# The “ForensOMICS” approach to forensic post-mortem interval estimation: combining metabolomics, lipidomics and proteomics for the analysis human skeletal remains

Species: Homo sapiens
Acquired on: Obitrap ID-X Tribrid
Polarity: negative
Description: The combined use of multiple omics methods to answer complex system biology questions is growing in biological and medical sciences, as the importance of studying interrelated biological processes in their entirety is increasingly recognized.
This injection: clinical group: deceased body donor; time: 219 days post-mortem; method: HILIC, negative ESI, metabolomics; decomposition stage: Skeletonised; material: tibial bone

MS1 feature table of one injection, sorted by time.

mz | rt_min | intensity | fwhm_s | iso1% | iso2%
753.534 | 3.88 | 1.4e5 | 5 | 42 | 15
1083.634 | 3.88 | 1.3e5 | 6 | 69 | -
754.449 | 3.88 | 1.2e5 | 7 | 57 | -
821.491 | 3.88 | 6.8e4 | 7 | 53 | -
743.430 | 3.88 | 5.1e4 | 5 | - | -
1197.609 | 3.88 | 4.2e4 | 6 | 69 | -
425.398 | 3.88 | 4.1e4 | 7 | - | -
958.410 | 3.88 | 4.0e4 | 5 | - | -
723.490 | 3.88 | 2.9e4 | 4 | - | -
409.367 | 3.89 | 1.0e5 | 16 | - | -
411.382 | 3.89 | 7.4e4 | 6 | - | -
625.550 | 3.89 | 4.7e4 | 7 | 43 | -
745.428 | 3.89 | 4.6e4 | 5 | - | -
398.304 | 3.89 | 3.5e4 | 7 | - | -
875.574 | 3.89 | 3.4e4 | 7 | - | -
810.437 | 3.89 | 3.0e4 | 6 | - | -
1100.624 | 3.90 | 7.8e4 | 8 | 70 | 42
780.302 | 3.90 | 4.2e4 | 7 | - | -
642.539 | 3.90 | 3.4e4 | 4 | - | -
645.332 | 3.90 | 3.1e4 | 6 | - | -
566.245 | 3.91 | 6.0e4 | 6 | 42 | 76
1099.620 | 3.91 | 5.2e4 | 14 | - | -
442.239 | 3.91 | 5.1e4 | 6 | - | -
568.455 | 3.91 | 2.9e4 | 5 | - | -
449.398 | 3.91 | 2.9e4 | 13 | - | -
728.502 | 3.92 | 1.5e5 | 8 | 20 | -
469.259 | 3.92 | 1.2e5 | 6 | 30 | 62
804.516 | 3.92 | 1.1e5 | 6 | - | -
368.258 | 3.92 | 6.8e4 | 6 | 23 | -
722.487 | 3.92 | 6.1e4 | 6 | - | -
827.494 | 3.92 | 5.4e4 | 7 | - | -
1104.603 | 3.92 | 5.1e4 | 6 | - | -
1175.623 | 3.92 | 4.9e4 | 10 | - | -
444.237 | 3.92 | 4.1e4 | 6 | 40 | -
1043.625 | 3.92 | 4.1e4 | 7 | - | -
561.417 | 3.92 | 3.9e4 | 6 | - | -
513.347 | 3.92 | 3.7e4 | 6 | - | -
1085.640 | 3.92 | 3.0e4 | 6 | - | -
640.440 | 3.92 | 2.8e4 | 6 | - | -
773.486 | 3.92 | 2.7e4 | 19 | - | -
